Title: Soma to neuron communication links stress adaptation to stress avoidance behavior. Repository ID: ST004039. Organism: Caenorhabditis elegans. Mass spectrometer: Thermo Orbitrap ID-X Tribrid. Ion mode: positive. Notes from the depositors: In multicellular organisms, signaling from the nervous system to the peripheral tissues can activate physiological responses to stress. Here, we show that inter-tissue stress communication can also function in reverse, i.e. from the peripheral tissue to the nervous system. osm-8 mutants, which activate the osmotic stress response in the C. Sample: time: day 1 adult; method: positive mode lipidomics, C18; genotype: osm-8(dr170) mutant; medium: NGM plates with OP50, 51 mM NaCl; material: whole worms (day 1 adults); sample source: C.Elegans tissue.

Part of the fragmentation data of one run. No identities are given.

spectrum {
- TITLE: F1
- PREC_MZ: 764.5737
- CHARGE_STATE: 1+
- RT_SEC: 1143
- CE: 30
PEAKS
102.1275 = 100
145.2993 = 4
235.7617 = 4
352.6212 = 4
376.7369 = 4
}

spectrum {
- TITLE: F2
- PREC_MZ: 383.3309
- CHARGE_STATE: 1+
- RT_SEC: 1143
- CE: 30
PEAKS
88.1116 = 22
160.9501 = 16
256.0638 = 17
383.3320 = 100
}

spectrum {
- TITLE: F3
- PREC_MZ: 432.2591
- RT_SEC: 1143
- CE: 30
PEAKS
88.1119 = 100
102.1270 = 11
138.0604 = 12
260.8039 = 12
}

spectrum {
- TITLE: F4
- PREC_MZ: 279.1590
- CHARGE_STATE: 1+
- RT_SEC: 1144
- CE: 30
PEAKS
149.0231 = 100
}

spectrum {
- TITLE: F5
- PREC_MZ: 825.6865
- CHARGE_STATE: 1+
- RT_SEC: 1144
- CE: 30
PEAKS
101.9592 = 16
121.1006 = 18
182.0810 = 100
327.9180 = 18
698.2096 = 18
703.1022 = 18
792.6624 = 20
}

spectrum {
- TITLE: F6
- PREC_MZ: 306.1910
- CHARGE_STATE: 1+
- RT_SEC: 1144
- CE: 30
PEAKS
51.3010 = 79
51.7000 = 81
55.0740 = 100
73.5061 = 78
150.9326 = 89
}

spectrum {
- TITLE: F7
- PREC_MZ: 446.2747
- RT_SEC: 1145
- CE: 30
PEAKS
88.1119 = 100
102.1275 = 40
271.9451 = 10
439.8141 = 11
}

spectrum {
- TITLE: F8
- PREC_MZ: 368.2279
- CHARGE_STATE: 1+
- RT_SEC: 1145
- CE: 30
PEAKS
56.6664 = 84
66.7011 = 99
77.6383 = 100
124.4696 = 94
303.1812 = 89
}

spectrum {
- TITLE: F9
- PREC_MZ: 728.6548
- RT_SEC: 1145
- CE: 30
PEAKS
158.9522 = 93
329.4077 = 91
581.4377 = 100
}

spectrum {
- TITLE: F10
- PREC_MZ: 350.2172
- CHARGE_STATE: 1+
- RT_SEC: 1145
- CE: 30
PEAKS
52.9206 = 83
57.8199 = 84
60.5814 = 84
62.6063 = 85
119.2510 = 100
157.1408 = 93
205.3274 = 92
320.2095 = 86
}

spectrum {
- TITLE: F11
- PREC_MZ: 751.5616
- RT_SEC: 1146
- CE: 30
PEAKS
88.1119 = 100
89.1156 = 7
110.9829 = 4
209.0222 = 4
385.8988 = 4
692.0661 = 5
}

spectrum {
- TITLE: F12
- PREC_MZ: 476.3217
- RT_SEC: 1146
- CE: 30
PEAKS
59.0605 = 33
88.1120 = 100
102.1283 = 37
126.0721 = 31
279.8554 = 30
289.3630 = 38
}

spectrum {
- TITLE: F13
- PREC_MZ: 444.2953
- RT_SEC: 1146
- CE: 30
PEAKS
57.7480 = 19
88.1119 = 100
90.6699 = 18
102.1277 = 30
140.2284 = 17
}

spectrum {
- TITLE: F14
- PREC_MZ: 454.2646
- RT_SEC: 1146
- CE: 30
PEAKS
61.0604 = 48
88.1119 = 100
211.9735 = 46
300.2001 = 49
}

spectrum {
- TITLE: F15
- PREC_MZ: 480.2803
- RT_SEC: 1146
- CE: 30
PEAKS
57.4367 = 9
66.6824 = 9
86.0451 = 9
88.1119 = 100
187.7690 = 9
229.0734 = 8
}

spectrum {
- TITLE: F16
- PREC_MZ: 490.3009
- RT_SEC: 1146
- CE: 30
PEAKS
74.0964 = 14
88.1118 = 100
102.1278 = 17
284.8777 = 13
}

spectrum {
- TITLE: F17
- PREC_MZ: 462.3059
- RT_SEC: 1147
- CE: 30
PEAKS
59.0602 = 19
60.4296 = 18
75.3128 = 16
88.1118 = 100
92.1752 = 17
102.1278 = 50
123.4856 = 17
165.7748 = 18
209.5888 = 18
}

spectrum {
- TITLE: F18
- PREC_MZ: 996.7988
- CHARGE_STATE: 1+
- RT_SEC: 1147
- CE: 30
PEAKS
116.0348 = 8
282.2791 = 86
310.3104 = 100
382.3574 = 8
516.3276 = 9
589.5225 = 32
617.5525 = 30
}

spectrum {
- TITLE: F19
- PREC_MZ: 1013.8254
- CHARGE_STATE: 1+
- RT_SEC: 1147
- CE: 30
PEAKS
206.7693 = 29
230.2924 = 28
261.2454 = 29
273.7188 = 32
282.2792 = 100
310.3109 = 32
330.4048 = 29
434.1757 = 29
}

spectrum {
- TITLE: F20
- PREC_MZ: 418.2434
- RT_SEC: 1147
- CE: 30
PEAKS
59.0604 = 27
74.0963 = 29
88.1120 = 100
297.8053 = 25
}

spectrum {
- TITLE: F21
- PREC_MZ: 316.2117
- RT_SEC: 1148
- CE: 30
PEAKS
88.1119 = 95
96.0028 = 64
97.9788 = 51
102.0909 = 93
142.1558 = 61
316.2138 = 100
}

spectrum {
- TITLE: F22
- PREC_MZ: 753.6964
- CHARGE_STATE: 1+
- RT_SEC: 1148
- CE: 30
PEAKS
91.8082 = 76
93.6735 = 75
104.4805 = 69
113.0596 = 100
184.5569 = 79
}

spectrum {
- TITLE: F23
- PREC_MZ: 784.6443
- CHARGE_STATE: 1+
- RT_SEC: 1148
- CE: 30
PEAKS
121.1009 = 74
184.0737 = 73
354.2859 = 36
373.1201 = 39
519.4413 = 100
527.4073 = 63
702.6364 = 90
}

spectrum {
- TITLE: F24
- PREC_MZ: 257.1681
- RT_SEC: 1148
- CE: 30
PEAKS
67.1907 = 14
81.4160 = 13
91.4479 = 13
102.7109 = 12
111.3850 = 12
114.1026 = 13
192.3610 = 12
257.1674 = 100
}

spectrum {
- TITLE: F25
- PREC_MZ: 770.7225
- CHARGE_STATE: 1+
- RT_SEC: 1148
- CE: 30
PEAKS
184.0742 = 100
209.8518 = 86
338.0762 = 99
437.4174 = 89
669.1608 = 90
}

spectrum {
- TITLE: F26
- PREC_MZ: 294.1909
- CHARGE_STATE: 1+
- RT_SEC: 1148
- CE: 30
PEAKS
54.2301 = 80
85.3394 = 99
106.7345 = 100
258.5109 = 79
}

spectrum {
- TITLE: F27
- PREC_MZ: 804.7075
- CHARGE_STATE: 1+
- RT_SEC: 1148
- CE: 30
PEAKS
88.1120 = 95
184.0739 = 100
413.2679 = 73
610.5345 = 75
}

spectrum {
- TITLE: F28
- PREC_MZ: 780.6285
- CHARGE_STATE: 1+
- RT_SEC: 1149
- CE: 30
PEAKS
118.1225 = 100
148.0406 = 21
182.0815 = 43
210.9913 = 19
246.7446 = 19
268.8313 = 18
314.2297 = 18
404.1553 = 22
541.8058 = 19
642.9528 = 20
}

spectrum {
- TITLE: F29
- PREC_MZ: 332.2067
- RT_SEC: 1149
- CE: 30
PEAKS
58.2384 = 65
88.1118 = 100
148.3427 = 46
249.9281 = 46
261.5560 = 48
}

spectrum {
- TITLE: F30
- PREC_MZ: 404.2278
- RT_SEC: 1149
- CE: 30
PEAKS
57.3161 = 17
70.3381 = 19
88.1120 = 100
101.4275 = 18
229.2093 = 20
387.2496 = 18
}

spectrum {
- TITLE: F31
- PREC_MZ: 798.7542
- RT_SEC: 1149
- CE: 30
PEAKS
88.1125 = 62
117.9215 = 62
159.9449 = 52
182.8011 = 60
184.0739 = 100
354.2880 = 53
541.4249 = 89
}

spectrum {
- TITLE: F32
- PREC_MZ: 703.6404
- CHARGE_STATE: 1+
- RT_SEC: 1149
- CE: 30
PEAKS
89.0595 = 4
133.0854 = 4
204.8460 = 3
330.1486 = 3
703.6406 = 100
}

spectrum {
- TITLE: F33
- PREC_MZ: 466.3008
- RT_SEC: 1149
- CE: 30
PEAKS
88.1122 = 100
156.1931 = 63
196.9877 = 53
236.9583 = 52
}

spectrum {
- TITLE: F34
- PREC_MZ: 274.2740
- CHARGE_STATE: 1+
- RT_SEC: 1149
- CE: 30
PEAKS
95.6972 = 18
110.4028 = 26
111.0806 = 24
189.4608 = 20
214.2553 = 19
274.2744 = 100
}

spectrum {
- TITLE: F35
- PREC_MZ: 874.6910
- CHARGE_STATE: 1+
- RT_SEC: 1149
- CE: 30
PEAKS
97.0645 = 57
105.0702 = 80
121.1009 = 71
161.1331 = 70
184.0736 = 100
859.9459 = 65
}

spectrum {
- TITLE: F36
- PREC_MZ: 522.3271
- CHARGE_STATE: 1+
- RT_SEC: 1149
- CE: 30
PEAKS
73.0077 = 30
75.8944 = 29
88.1123 = 100
99.0435 = 36
109.0186 = 32
137.9660 = 29
}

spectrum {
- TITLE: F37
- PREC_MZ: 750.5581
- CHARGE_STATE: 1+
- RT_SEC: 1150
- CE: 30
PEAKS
88.1120 = 100
}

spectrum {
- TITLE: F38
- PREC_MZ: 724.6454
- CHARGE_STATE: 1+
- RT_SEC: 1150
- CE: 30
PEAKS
108.0308 = 79
123.0402 = 75
137.0565 = 71
184.0734 = 95
250.2536 = 100
582.4877 = 82
}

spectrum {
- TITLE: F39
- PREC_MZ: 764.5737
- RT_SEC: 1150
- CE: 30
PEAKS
86.9459 = 6
102.1276 = 100
103.8826 = 5
400.4464 = 5
581.3304 = 6
597.2366 = 5
}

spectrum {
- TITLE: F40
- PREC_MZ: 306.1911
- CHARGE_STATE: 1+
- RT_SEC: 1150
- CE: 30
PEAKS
63.0818 = 79
76.6416 = 91
83.2978 = 100
148.9128 = 86
153.8155 = 81
}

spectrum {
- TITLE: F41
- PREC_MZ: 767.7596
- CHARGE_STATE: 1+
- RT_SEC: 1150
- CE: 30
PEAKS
88.1120 = 100
215.9696 = 39
332.5451 = 43
411.6542 = 36
}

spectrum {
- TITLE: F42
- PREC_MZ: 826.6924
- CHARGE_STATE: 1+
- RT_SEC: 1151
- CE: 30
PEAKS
180.0206 = 55
184.0748 = 100
255.0352 = 72
424.4145 = 52
777.7153 = 56
}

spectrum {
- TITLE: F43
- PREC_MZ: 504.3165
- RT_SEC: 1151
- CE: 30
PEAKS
68.8794 = 26
88.1118 = 100
102.1278 = 44
225.1009 = 25
246.7404 = 27
}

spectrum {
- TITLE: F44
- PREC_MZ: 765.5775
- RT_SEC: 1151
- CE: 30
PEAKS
102.1274 = 100
103.1310 = 16
354.6858 = 11
462.7599 = 10
}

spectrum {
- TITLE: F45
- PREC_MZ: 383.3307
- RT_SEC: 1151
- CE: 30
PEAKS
57.0700 = 13
61.0327 = 16
62.9350 = 14
88.1117 = 20
108.0289 = 14
147.1738 = 12
383.3309 = 100
}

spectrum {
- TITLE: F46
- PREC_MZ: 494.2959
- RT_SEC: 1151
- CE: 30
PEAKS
54.7911 = 27
62.3468 = 31
88.1123 = 43
90.7132 = 26
102.1276 = 100
111.6241 = 29
158.9037 = 26
}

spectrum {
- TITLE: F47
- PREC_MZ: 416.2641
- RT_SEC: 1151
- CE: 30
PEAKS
71.2591 = 20
88.1118 = 100
89.4556 = 25
103.1473 = 22
104.8045 = 20
115.5454 = 24
140.4684 = 21
266.1077 = 21
}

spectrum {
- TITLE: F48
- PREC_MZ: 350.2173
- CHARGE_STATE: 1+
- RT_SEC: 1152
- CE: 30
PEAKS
88.1119 = 88
175.9439 = 100
230.0049 = 88
242.1834 = 89
253.1860 = 86
}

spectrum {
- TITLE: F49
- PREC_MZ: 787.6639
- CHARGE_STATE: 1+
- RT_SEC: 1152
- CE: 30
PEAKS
184.0740 = 100
208.0240 = 55
248.7563 = 52
283.2267 = 73
549.6672 = 50
705.8925 = 50
}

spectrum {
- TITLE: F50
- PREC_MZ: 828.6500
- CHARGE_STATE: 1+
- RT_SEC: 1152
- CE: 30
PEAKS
101.2888 = 68
114.1861 = 66
121.1006 = 74
159.6183 = 77
184.0736 = 100
329.9155 = 61
}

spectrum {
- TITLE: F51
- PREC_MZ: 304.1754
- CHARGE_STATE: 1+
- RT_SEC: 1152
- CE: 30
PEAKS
122.2608 = 100
160.9875 = 82
270.2068 = 89
285.4838 = 82
}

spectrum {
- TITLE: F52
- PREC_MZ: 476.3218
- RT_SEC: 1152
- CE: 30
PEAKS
88.1122 = 100
141.9914 = 28
302.2635 = 27
337.2436 = 29
}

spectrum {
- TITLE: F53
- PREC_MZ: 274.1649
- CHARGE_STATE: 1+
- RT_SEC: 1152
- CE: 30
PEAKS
68.9225 = 83
173.2046 = 83
218.1734 = 100
}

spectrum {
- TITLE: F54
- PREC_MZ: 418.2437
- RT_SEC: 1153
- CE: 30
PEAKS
70.0576 = 29
74.0965 = 30
88.1120 = 100
102.1276 = 29
230.1260 = 26
273.0849 = 27
}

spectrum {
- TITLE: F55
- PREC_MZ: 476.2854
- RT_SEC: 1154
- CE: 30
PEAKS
59.0604 = 37
74.0968 = 43
88.1121 = 100
102.1281 = 55
127.0203 = 34
209.2622 = 35
461.2933 = 29
}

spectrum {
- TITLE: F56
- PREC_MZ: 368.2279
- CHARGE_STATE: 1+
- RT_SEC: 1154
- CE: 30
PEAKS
64.4824 = 100
73.0560 = 88
91.1760 = 88
152.3019 = 85
}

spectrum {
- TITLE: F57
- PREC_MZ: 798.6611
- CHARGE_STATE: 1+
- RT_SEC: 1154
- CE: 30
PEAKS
105.0696 = 57
105.9482 = 49
133.1016 = 56
184.0739 = 100
303.7847 = 51
555.4512 = 69
}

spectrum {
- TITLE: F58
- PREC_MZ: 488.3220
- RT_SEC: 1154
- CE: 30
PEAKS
59.0604 = 19
65.0948 = 23
88.1120 = 100
296.6959 = 16
}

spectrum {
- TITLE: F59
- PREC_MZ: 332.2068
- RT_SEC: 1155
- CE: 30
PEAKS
56.1118 = 47
88.1120 = 100
92.5907 = 52
100.1836 = 50
271.0472 = 47
}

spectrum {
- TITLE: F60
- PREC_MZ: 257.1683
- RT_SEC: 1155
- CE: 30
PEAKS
58.6651 = 15
73.1952 = 14
80.1564 = 13
175.0901 = 17
179.7653 = 16
186.4142 = 14
257.1680 = 100
}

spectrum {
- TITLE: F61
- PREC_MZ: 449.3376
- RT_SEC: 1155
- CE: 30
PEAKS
59.0602 = 100
70.3029 = 18
88.1119 = 49
171.3911 = 18
229.6066 = 18
387.4629 = 17
}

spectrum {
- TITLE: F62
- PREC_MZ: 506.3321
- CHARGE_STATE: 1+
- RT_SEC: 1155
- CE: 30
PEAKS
59.0603 = 27
88.1118 = 100
95.6071 = 17
159.4286 = 17
163.5708 = 20
270.7755 = 17
}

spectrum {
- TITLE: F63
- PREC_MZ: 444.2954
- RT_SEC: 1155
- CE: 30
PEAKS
50.7122 = 30
55.1771 = 30
65.3727 = 34
79.4428 = 31
88.1120 = 100
100.8178 = 31
100.8302 = 34
121.8039 = 41
175.6404 = 31
315.4077 = 29
}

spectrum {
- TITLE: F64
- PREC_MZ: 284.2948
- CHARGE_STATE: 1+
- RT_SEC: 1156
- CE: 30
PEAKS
52.0200 = 17
54.1838 = 21
60.1212 = 20
87.4417 = 20
135.6590 = 20
139.3319 = 19
141.2227 = 19
280.1376 = 19
284.2951 = 100
}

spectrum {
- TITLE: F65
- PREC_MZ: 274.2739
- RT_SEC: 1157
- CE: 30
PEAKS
76.0312 = 15
121.8464 = 15
218.8882 = 14
274.2735 = 100
}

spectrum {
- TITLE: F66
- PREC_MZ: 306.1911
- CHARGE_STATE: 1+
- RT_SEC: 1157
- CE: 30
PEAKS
58.0173 = 88
58.0285 = 100
267.0791 = 88
}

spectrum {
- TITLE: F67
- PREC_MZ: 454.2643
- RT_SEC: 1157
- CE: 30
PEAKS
50.0906 = 70
76.8009 = 69
78.5303 = 65
88.1118 = 100
104.8445 = 84
106.1288 = 77
335.6379 = 72
}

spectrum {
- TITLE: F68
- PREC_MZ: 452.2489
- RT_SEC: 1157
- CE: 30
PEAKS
58.9560 = 43
89.0592 = 75
118.8902 = 35
121.8741 = 32
133.0861 = 100
239.1499 = 61
280.2644 = 34
306.3315 = 36
}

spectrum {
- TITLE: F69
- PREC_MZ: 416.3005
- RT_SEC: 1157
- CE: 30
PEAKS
66.0324 = 29
88.1120 = 100
102.1275 = 32
119.0853 = 43
120.0898 = 28
}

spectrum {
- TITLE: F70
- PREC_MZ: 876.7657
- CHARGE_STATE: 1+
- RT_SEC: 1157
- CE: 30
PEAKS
115.1527 = 62
184.0738 = 100
391.8642 = 76
}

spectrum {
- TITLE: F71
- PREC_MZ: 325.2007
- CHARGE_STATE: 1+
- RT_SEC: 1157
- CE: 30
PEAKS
110.0775 = 95
131.3398 = 92
141.2849 = 91
161.4388 = 93
196.1906 = 100
}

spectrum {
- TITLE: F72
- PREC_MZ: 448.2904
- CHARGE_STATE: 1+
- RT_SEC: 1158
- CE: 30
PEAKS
88.1119 = 100
102.1272 = 15
212.6864 = 10
275.6699 = 10
}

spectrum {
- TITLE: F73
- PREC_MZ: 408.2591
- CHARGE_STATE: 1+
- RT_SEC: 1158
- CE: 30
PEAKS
78.0853 = 64
88.1118 = 82
195.1229 = 100
237.2631 = 76
340.4047 = 73
}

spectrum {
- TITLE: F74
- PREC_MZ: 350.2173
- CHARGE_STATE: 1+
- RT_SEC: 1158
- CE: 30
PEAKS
54.0752 = 94
64.4477 = 100
210.3527 = 91
268.2749 = 93
319.8250 = 99
}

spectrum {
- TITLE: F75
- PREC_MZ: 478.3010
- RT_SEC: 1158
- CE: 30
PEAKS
88.1119 = 100
}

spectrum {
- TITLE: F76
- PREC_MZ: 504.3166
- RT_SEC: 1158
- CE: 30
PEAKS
88.1117 = 100
102.1282 = 25
223.9950 = 18
309.9580 = 20
}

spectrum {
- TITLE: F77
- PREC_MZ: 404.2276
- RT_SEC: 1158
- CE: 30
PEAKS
55.6960 = 20
57.6954 = 20
60.3411 = 19
76.4539 = 19
88.1117 = 100
102.1270 = 19
109.6376 = 20
}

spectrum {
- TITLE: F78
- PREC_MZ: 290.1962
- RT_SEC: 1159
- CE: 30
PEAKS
86.8939 = 33
169.0868 = 100
185.1174 = 36
205.9889 = 40
227.1273 = 43
}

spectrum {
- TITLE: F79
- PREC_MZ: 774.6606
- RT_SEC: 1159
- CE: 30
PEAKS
114.4001 = 29
184.0741 = 100
360.2471 = 36
531.4439 = 71
}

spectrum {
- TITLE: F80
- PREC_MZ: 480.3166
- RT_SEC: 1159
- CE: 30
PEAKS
88.1120 = 100
89.1153 = 46
126.9669 = 23
379.4669 = 29
394.8643 = 22
}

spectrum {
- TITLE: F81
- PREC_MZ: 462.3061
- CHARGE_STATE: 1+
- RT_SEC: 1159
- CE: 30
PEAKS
73.0559 = 28
88.1120 = 100
102.1278 = 66
209.9568 = 29
308.8890 = 26
453.8465 = 28
}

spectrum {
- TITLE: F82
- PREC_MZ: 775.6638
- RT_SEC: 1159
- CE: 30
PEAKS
81.2224 = 48
100.3760 = 50
103.4331 = 66
184.0735 = 100
298.7804 = 53
313.7058 = 56
}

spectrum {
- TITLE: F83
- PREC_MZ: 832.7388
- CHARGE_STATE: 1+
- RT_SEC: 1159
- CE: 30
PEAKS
102.1278 = 100
148.8948 = 20
184.0734 = 57
235.2820 = 25
277.9710 = 21
328.1969 = 19
529.8435 = 21
560.0064 = 22
}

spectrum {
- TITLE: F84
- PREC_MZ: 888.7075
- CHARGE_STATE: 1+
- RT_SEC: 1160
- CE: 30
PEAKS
93.0698 = 43
117.0702 = 50
121.1012 = 51
131.0853 = 67
133.1009 = 50
159.1174 = 54
184.0744 = 67
201.1646 = 71
363.1289 = 45
569.4559 = 100
}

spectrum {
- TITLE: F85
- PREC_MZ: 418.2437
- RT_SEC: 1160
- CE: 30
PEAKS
53.8917 = 25
74.0958 = 30
88.1116 = 100
365.6919 = 24
366.8498 = 21
}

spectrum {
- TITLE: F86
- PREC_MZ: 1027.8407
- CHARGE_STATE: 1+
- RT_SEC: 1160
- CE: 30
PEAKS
117.5113 = 91
274.6735 = 100
421.1053 = 93
}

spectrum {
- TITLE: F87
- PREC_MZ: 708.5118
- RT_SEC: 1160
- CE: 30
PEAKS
88.1117 = 23
275.7753 = 17
462.1245 = 20
495.2658 = 100
551.3304 = 82
607.3948 = 85
663.4553 = 39
}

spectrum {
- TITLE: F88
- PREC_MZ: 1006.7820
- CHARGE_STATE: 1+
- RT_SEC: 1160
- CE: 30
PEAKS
120.9661 = 73
146.9366 = 35
189.7867 = 33
258.8900 = 33
402.2331 = 52
430.2649 = 40
599.5021 = 100
605.5581 = 66
}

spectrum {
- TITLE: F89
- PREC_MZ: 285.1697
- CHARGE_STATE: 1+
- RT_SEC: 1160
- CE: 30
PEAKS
105.4134 = 100
}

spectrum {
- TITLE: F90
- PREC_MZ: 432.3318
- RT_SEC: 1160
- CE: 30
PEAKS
88.1118 = 100
99.0433 = 11
159.0651 = 17
423.9852 = 10
}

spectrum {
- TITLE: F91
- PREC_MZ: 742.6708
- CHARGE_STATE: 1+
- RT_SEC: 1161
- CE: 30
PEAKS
84.9402 = 93
100.2412 = 84
111.5233 = 83
127.4637 = 100
139.5013 = 79
264.5782 = 87
366.2842 = 100
}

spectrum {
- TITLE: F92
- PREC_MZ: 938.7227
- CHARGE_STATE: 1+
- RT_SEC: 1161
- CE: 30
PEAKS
133.1005 = 93
184.0725 = 100
}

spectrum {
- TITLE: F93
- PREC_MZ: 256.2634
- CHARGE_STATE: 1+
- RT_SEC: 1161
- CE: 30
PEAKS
62.4016 = 13
73.5301 = 13
141.6041 = 11
184.4384 = 10
194.0114 = 12
256.2634 = 100
}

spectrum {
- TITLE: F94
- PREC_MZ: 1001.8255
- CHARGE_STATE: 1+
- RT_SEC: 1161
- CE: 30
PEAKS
144.4583 = 100
351.7382 = 90
357.2445 = 93
}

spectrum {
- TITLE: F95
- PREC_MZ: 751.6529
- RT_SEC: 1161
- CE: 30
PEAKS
88.1120 = 100
89.1153 = 6
116.9564 = 5
506.4254 = 7
507.4320 = 9
}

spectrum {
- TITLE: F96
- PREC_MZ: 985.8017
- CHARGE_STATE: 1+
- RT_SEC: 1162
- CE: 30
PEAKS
282.2792 = 100
310.3113 = 55
553.6491 = 33
578.5206 = 43
709.0049 = 36
}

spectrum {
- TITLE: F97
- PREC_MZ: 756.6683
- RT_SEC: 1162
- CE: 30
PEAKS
121.9562 = 90
162.1669 = 100
513.6015 = 94
}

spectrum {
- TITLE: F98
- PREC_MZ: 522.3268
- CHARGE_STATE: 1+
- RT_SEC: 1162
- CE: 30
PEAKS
57.9331 = 25
88.1119 = 100
102.1276 = 43
186.0000 = 27
}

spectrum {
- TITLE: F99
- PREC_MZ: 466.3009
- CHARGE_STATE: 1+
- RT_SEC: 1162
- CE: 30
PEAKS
58.9390 = 48
88.1119 = 100
410.1172 = 54
}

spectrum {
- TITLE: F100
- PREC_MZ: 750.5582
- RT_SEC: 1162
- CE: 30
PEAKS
88.1119 = 100
121.1016 = 6
135.1169 = 4
492.4128 = 8
493.4141 = 5
506.4313 = 9
507.4341 = 5
}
